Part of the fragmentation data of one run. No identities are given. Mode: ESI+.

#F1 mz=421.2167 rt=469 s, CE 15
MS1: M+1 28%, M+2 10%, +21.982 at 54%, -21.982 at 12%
<pre>
	217.7481; 100.0
	226.8868; 51.9
	320.2359; 52.0
	327.8351; 67.9
	336.7311; 50.6
	343.9562; 100.0
	356.7571; 55.6
	357.6516; 98.8
	381.9030; 76.6
	411.2396; 70.4
</pre>

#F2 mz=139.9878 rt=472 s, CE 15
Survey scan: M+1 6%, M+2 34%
<pre>
	128.0617; 100.0
</pre>

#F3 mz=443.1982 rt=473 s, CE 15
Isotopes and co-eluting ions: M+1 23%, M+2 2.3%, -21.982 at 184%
<pre>
	105.0706; 75.4
	135.0804; 61.4
	189.1624; 50.9
	189.8483; 59.7
	227.9211; 57.9
	245.0536; 77.2
	327.1194; 57.9
	329.1940; 50.9
	399.2259; 49.1
	443.1969; 100.0
</pre>

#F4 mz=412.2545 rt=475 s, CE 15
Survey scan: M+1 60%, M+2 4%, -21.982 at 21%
<pre>
	239.1804; 45.1
	279.2603; 36.6
	317.2418; 45.1
	355.1882; 35.2
	355.8594; 47.9
	389.3228; 40.8
	392.2281; 59.1
	392.7762; 40.8
	406.3711; 49.3
	412.2551; 100.0
</pre>

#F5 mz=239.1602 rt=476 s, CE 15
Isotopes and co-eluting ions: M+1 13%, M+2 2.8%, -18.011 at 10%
<pre>
	127.9050; 97.6
	127.9553; 51.2
	135.9795; 41.5
	137.0885; 92.7
	137.0975; 82.9
	143.0607; 58.5
	156.8914; 100.0
	213.1697; 48.8
	220.1822; 46.3
	224.1169; 90.2
</pre>

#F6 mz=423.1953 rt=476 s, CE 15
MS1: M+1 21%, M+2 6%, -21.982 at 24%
<pre>
	149.1319; 68.6
	215.0427; 66.7
	224.9390; 89.5
	238.2144; 70.4
	293.6803; 57.1
	368.2609; 53.3
	372.1489; 80.0
	396.7095; 59.0
	423.1893; 99.2
	423.1992; 100.0
</pre>

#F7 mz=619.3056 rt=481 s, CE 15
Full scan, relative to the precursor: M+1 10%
<pre>
	193.0561; 4.1
	328.1342; 3.4
	377.0331; 5.0
	489.1200; 3.2
	497.3347; 3.1
	499.3562; 9.1
	499.3636; 10.2
	508.9892; 4.1
	603.8439; 10.5
	619.3079; 100.0
</pre>

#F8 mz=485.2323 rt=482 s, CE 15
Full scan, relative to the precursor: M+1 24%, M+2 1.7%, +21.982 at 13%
<pre>
	278.3191; 8.7
	293.7796; 11.9
	309.2016; 100.0
	310.2051; 17.3
	311.2071; 19.5
	346.2036; 9.4
	353.2005; 11.7
	420.2421; 13.3
	442.1452; 15.8
	485.2298; 15.0
</pre>

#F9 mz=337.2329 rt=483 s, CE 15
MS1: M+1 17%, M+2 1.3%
<pre>
	121.1023; 44.6
	133.1003; 69.1
	161.1328; 70.5
	167.0694; 40.3
	208.2547; 37.4
	236.7586; 40.3
	247.8872; 50.4
	303.0449; 48.9
	318.3094; 40.3
	337.2324; 100.0
</pre>

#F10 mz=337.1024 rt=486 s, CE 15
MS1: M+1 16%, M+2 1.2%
<pre>
	128.9799; 45.2
	155.1594; 42.8
	163.8701; 40.5
	232.9736; 46.4
	239.2427; 42.8
	302.9652; 45.2
	305.2367; 47.6
	312.6652; 41.7
	321.2554; 100.0
	337.1046; 81.2
</pre>

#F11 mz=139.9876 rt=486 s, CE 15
<pre>
	100.9538; 68.0
	121.2599; 84.0
	135.5660; 100.0
</pre>

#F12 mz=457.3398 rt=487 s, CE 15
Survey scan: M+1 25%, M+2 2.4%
<pre>
	181.0629; 29.2
	260.8528; 36.0
	264.1354; 28.1
	319.2201; 43.8
	319.2617; 29.2
	323.1609; 46.1
	357.0501; 33.7
	400.2656; 32.6
	416.2834; 100.0
	457.3393; 94.4
</pre>

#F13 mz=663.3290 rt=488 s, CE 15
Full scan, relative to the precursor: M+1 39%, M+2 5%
<pre>
	250.1738; 1.6
	315.1726; 2.2
	332.0951; 2.0
	463.2383; 2.6
	543.3736; 5.0
	543.3882; 9.4
	544.3775; 1.6
	544.3876; 3.5
	628.7648; 1.8
	663.3319; 100.0
</pre>

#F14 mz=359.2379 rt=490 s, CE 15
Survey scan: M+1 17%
<pre>
	121.0392; 0.6
	165.0486; 0.8
	172.8095; 0.7
	185.1114; 0.8
	237.0705; 0.6
	280.2096; 0.6
	308.9115; 0.7
	311.2793; 0.6
	356.7192; 1.2
	359.2389; 100.0
</pre>

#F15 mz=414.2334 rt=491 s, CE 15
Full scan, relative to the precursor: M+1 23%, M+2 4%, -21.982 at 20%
<pre>
	162.9421; 3.7
	168.0935; 5.1
	170.9996; 3.2
	224.0261; 3.4
	235.1467; 4.5
	296.2857; 3.1
	396.2142; 3.2
	396.2272; 15.1
	397.2259; 6.6
	414.2338; 100.0
</pre>

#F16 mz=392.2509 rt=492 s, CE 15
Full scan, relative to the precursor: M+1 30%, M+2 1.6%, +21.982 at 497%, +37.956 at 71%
<pre>
	121.0307; 61.5
	153.0304; 35.9
	154.0450; 33.3
	214.2329; 51.3
	224.1396; 100.0
	228.9622; 60.3
	245.1154; 68.0
	252.2500; 47.4
	328.1023; 34.6
	328.8375; 52.6
</pre>

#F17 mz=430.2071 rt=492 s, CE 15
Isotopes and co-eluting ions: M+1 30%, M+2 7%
<pre>
	176.0166; 70.0
	225.1618; 59.8
	247.1684; 50.0
	267.1703; 72.5
	272.1261; 52.5
	272.7955; 100.0
	302.1279; 75.0
	329.2058; 52.5
	369.7181; 55.0
	372.1691; 52.5
</pre>

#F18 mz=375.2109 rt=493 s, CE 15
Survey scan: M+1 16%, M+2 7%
<pre>
	117.0692; 73.3
	147.1181; 73.3
	152.0632; 93.3
	250.7790; 70.0
	275.1704; 86.7
	297.1983; 96.7
	302.1849; 83.3
	316.1842; 76.7
	333.1672; 90.0
	375.2138; 100.0
</pre>

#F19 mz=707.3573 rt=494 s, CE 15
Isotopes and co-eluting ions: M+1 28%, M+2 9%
<pre>
	301.2624; 2.1
	375.8237; 2.3
	439.8031; 2.1
	473.4629; 2.2
	543.3834; 2.6
	572.1129; 2.6
	587.4088; 12.2
	588.4119; 6.8
	676.4299; 2.5
	707.3587; 100.0
</pre>

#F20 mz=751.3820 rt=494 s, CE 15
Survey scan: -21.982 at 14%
<pre>
	349.2332; 1.7
	459.2958; 2.2
	479.5031; 1.9
	564.3706; 2.0
	568.0981; 2.0
	600.5422; 1.7
	631.4355; 16.0
	632.4244; 2.8
	733.8934; 2.3
	751.3799; 100.0
</pre>

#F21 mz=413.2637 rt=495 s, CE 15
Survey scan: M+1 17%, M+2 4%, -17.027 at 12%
<pre>
	158.9725; 31.2
	159.1150; 63.9
	170.9955; 32.8
	275.2321; 45.9
	284.9391; 39.4
	287.0911; 57.4
	318.9022; 63.9
	340.2575; 32.8
	396.2226; 44.3
	413.2641; 100.0
</pre>

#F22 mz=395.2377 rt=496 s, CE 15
<pre>
	125.0925; 46.1
	164.8670; 76.9
	209.8145; 61.5
	222.9039; 51.3
	241.1472; 51.3
	252.1779; 69.2
	266.0532; 61.5
	355.1893; 59.0
	373.0387; 100.0
	395.2403; 94.9
</pre>

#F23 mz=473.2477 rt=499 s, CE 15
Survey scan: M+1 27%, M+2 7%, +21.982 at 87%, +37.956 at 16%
<pre>
	178.9111; 88.5
	189.0436; 61.5
	231.1543; 61.5
	298.1681; 57.7
	324.0671; 73.1
	372.0589; 57.7
	385.1290; 73.1
	434.1707; 100.0
	458.3751; 53.9
</pre>

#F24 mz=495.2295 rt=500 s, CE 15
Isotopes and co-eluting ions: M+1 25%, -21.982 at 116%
<pre>
	233.0702; 59.1
	261.8466; 75.0
	271.1494; 50.0
	276.7874; 47.7
	291.0649; 100.0
	303.1545; 70.5
	329.0989; 63.6
	379.2518; 50.0
	387.2343; 90.9
	450.0930; 50.0
</pre>

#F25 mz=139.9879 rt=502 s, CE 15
<pre>
	102.0494; 37.3
	111.0690; 64.6
	123.0047; 40.0
	124.9692; 47.5
	128.1309; 64.9
	132.8443; 49.3
	135.8204; 55.0
	136.1048; 100.0
	138.1834; 82.5
</pre>

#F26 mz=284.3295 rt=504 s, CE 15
<pre>
	121.0991; 41.5
	142.0753; 60.4
	156.0836; 54.7
	169.0515; 62.3
	187.0970; 75.5
	240.2303; 52.8
	240.2640; 39.6
	245.0748; 28.3
	272.1431; 52.8
	284.3299; 100.0
</pre>

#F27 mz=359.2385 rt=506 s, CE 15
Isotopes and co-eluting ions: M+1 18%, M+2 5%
<pre>
	103.0527; 5.6
	119.0869; 17.7
	200.2002; 7.2
	209.9161; 10.7
	210.1262; 6.4
	240.2629; 7.6
	287.9005; 12.6
	306.2208; 9.7
	316.3005; 6.8
	359.2390; 100.0
</pre>

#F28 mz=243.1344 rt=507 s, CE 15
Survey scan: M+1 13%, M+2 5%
<pre>
	128.0651; 41.5
	132.9677; 40.3
	145.0757; 46.3
	152.0577; 46.3
	158.1134; 58.5
	162.1172; 41.5
	176.1223; 46.3
	186.1580; 34.2
	214.1369; 100.0
	227.0894; 39.0
</pre>

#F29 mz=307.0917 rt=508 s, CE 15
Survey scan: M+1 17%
<pre>
	109.1004; 55.8
	141.0695; 73.8
	142.9766; 22.9
	209.8730; 39.4
	236.0940; 41.0
	260.0016; 34.4
	260.2418; 100.0
	270.1902; 50.8
</pre>

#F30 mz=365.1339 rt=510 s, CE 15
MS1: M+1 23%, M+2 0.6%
<pre>
	102.0576; 26.1
	166.9801; 33.8
	202.1631; 29.4
	235.7938; 24.0
	237.2474; 51.7
	244.2053; 26.1
	250.9926; 28.3
	323.3985; 33.2
	324.3199; 26.1
	365.1320; 100.0
</pre>

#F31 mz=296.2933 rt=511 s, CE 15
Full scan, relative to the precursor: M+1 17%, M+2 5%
<pre>
	118.0649; 64.8
	138.0677; 56.7
	139.9988; 67.6
	173.0711; 75.7
	174.8639; 59.5
	187.0761; 100.0
	214.9163; 70.3
	254.1058; 59.5
	262.8865; 64.6
	296.2955; 61.2
</pre>

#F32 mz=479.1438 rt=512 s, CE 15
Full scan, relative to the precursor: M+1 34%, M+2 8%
<pre>
	103.0138; 79.5
	161.0950; 86.4
	204.0032; 75.0
	309.1273; 88.6
	328.0515; 72.7
	331.8692; 70.5
	349.1640; 100.0
	392.1938; 97.7
	399.3035; 50.0
	418.6890; 52.3
</pre>

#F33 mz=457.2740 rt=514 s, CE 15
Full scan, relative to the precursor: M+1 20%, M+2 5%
<pre>
	284.1392; 4.0
	307.6716; 3.8
	359.1979; 3.3
	362.7734; 3.3
	402.4637; 2.9
	418.7427; 3.7
	427.6716; 3.1
	443.2019; 3.1
	445.3806; 3.1
	457.2736; 100.0
</pre>

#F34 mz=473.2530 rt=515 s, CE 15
<pre>
	162.0397; 81.3
	211.0967; 90.6
	223.9080; 96.9
	273.1332; 68.8
	280.9688; 96.9
	322.6956; 84.4
	365.3855; 100.0
	403.4601; 71.9
	405.2043; 90.6
	433.2328; 71.9
</pre>

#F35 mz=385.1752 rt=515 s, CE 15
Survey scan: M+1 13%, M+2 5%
<pre>
	102.0633; 81.0
	131.0868; 69.0
	145.0663; 50.0
	184.8872; 100.0
	265.3336; 57.1
	273.8414; 57.1
	284.2608; 59.6
	290.1461; 42.9
	352.8493; 71.5
	385.1749; 38.1
</pre>

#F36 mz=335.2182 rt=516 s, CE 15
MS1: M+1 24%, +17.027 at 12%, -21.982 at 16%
<pre>
	185.1328; 76.1
	190.0848; 76.1
	195.1154; 41.3
	209.1137; 65.1
	213.0385; 50.0
	216.8866; 65.2
	226.0444; 50.0
	248.9819; 43.5
	308.9009; 50.0
	321.3230; 100.0
</pre>

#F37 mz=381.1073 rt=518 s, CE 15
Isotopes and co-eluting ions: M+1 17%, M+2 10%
<pre>
	144.9472; 96.3
	168.0511; 96.3
	189.8846; 94.4
	208.1194; 72.2
	266.7917; 75.9
	289.2912; 100.0
	310.9749; 96.3
	324.7115; 85.2
	348.9808; 77.8
	350.8487; 94.4
</pre>

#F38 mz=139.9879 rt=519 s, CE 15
<pre>
	113.7711; 100.0
</pre>

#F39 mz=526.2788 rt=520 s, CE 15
<pre>
	139.0738; 68.2
	143.9197; 70.5
	160.9150; 63.6
	200.8564; 90.9
	245.1386; 77.3
	246.1567; 90.9
	266.3207; 90.9
	390.4666; 100.0
	444.4868; 88.6
	507.2784; 68.2
</pre>

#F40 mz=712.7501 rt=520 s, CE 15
<pre>
	180.8895; 32.9
	216.0305; 41.8
	639.3707; 35.8
	665.8188; 29.9
	668.7225; 46.3
	669.3710; 49.7
	682.8766; 32.1
	682.8998; 30.6
	688.7225; 39.6
	712.7533; 100.0
</pre>

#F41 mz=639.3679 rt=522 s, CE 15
<pre>
	437.2432; 2.9
	459.7468; 4.0
	542.4152; 2.6
	554.3633; 3.0
	554.8668; 3.0
	580.0373; 3.3
	596.0067; 3.8
	610.3477; 5.4
	611.0207; 4.9
	639.3685; 100.0
</pre>

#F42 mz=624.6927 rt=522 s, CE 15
<pre>
	287.1639; 1.7
	553.3033; 1.5
	560.9583; 1.8
	580.6673; 2.4
	594.8527; 1.5
	595.6832; 1.7
	596.0092; 2.3
	600.9926; 2.1
	601.3350; 1.9
	624.6941; 100.0
</pre>

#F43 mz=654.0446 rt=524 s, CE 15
<pre>
	535.1330; 9.3
	610.0092; 23.5
	610.3557; 25.9
	610.6779; 12.8
	610.6957; 8.1
	630.6957; 14.2
	631.0243; 12.6
	635.1057; 10.0
	639.9429; 11.0
	654.0412; 100.0
</pre>

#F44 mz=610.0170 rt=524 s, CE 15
<pre>
	288.1488; 2.7
	445.2238; 2.5
	527.7597; 2.3
	550.5926; 2.3
	565.9853; 3.3
	566.0062; 3.7
	566.3246; 3.2
	577.2982; 3.0
	582.0066; 6.6
	610.0180; 100.0
</pre>

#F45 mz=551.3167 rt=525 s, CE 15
<pre>
	249.2793; 1.6
	271.1466; 1.7
	359.2041; 1.9
	426.3394; 2.0
	484.0208; 1.6
	492.3848; 1.8
	507.2756; 2.5
	540.4644; 1.8
	541.2469; 2.8
	551.3163; 100.0
</pre>

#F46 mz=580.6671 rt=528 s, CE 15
<pre>
	297.2843; 15.8
	302.1472; 10.8
	355.1520; 7.9
	482.4464; 8.5
	535.2665; 9.4
	536.6498; 12.0
	537.3101; 11.3
	567.2911; 8.8
	580.6611; 100.0
	580.6710; 61.9
</pre>

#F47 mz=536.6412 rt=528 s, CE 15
<pre>
	341.1978; 10.3
	346.1771; 7.6
	434.7608; 7.3
	465.2506; 8.4
	470.7340; 7.3
	493.7681; 11.1
	514.2527; 7.6
	523.2589; 12.5
	531.5872; 9.5
	536.6406; 100.0
</pre>

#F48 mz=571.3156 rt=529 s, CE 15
<pre>
	121.0667; 18.8
	185.1135; 52.4
	301.1451; 22.1
	311.2899; 53.9
	341.0921; 26.4
	495.2624; 19.2
	549.6539; 28.4
	551.3176; 100.0
	551.6620; 46.6
	561.6483; 20.2
</pre>

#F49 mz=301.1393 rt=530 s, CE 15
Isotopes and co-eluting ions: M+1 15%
<pre>
	128.0790; 32.8
	128.9835; 100.0
	161.1373; 32.8
	169.1772; 46.4
	187.0014; 28.8
	191.1505; 33.6
	228.0944; 28.8
	228.7408; 29.6
	260.0374; 31.2
	301.1351; 30.3
</pre>

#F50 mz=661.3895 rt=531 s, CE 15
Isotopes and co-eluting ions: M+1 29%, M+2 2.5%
<pre>
	111.0426; 0.6
	361.1827; 0.6
	378.3109; 0.5
	385.1727; 0.5
	449.7389; 0.6
	507.2690; 0.8
	551.2948; 0.5
	618.8374; 0.8
	644.0384; 0.6
	661.3896; 100.0
</pre>

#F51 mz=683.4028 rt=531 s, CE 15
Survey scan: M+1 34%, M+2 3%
<pre>
	271.1535; 1.0
	355.2978; 1.0
	417.4022; 1.1
	482.2796; 1.8
	492.3090; 1.2
	601.3268; 1.0
	640.8361; 1.3
	648.3678; 1.8
	672.6387; 1.2
	683.4019; 100.0
</pre>

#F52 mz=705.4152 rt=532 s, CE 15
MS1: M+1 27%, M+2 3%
<pre>
	380.7916; 1.9
	529.7958; 1.8
	630.0057; 3.2
	639.8894; 2.2
	659.3984; 2.0
	672.9365; 3.2
	673.9793; 3.1
	685.3826; 1.8
	703.4301; 1.9
	705.4154; 100.0
</pre>

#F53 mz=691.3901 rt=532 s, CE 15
<pre>
	216.8352; 10.2
	463.2474; 12.6
	545.9761; 10.2
	580.7433; 12.3
	638.3563; 13.1
	640.2170; 13.3
	654.0383; 13.1
	661.3821; 13.5
	661.3940; 14.0
	691.3831; 100.0
</pre>

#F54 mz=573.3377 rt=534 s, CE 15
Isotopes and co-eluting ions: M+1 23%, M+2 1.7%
<pre>
	197.0580; 1.1
	213.1118; 0.9
	271.1513; 1.1
	295.2613; 1.1
	300.3361; 0.8
	350.0058; 0.8
	483.9645; 1.9
	490.6004; 1.0
	561.5403; 0.9
	573.3386; 100.0
</pre>

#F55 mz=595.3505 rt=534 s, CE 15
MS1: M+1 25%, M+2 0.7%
<pre>
	200.8658; 3.9
	287.1399; 2.7
	383.1938; 2.5
	405.2133; 3.0
	412.0948; 2.4
	463.2475; 3.9
	553.6213; 2.6
	566.3093; 2.9
	571.0090; 2.6
	595.3515; 100.0
</pre>

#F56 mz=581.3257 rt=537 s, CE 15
<pre>
	227.1680; 19.4
	284.8544; 20.8
	365.1726; 20.1
	397.1475; 27.1
	441.2648; 34.0
	505.3145; 17.4
	525.2822; 28.5
	537.2429; 18.8
	539.3426; 20.8
	581.3306; 100.0
</pre>

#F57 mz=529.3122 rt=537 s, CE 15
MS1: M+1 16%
<pre>
	129.0736; 3.3
	186.9137; 8.6
	200.0980; 3.3
	202.8779; 4.4
	231.0289; 4.6
	272.9384; 6.7
	335.8028; 3.7
	352.1569; 4.6
	385.1833; 5.7
	529.3159; 100.0
</pre>

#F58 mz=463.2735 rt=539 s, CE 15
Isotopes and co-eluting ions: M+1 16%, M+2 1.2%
<pre>
	131.0495; 4.4
	199.0917; 8.8
	214.9886; 5.5
	217.1373; 6.8
	292.7192; 8.2
	306.1720; 5.0
	334.2845; 4.0
	367.7331; 4.7
	411.8846; 5.3
	463.2742; 100.0
</pre>

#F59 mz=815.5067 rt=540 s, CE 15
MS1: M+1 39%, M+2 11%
<pre>
	729.4012; 1.6
	730.3997; 0.6
	815.5069; 100.0
</pre>

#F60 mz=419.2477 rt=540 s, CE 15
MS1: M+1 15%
<pre>
	103.0583; 16.5
	141.0922; 19.9
	177.9868; 18.0
	214.1146; 21.4
	230.9274; 13.6
	312.8746; 12.2
	372.9357; 14.1
	375.1903; 17.5
	375.2035; 13.1
	419.2503; 100.0
</pre>

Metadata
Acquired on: Waters SYNAPT G2-S
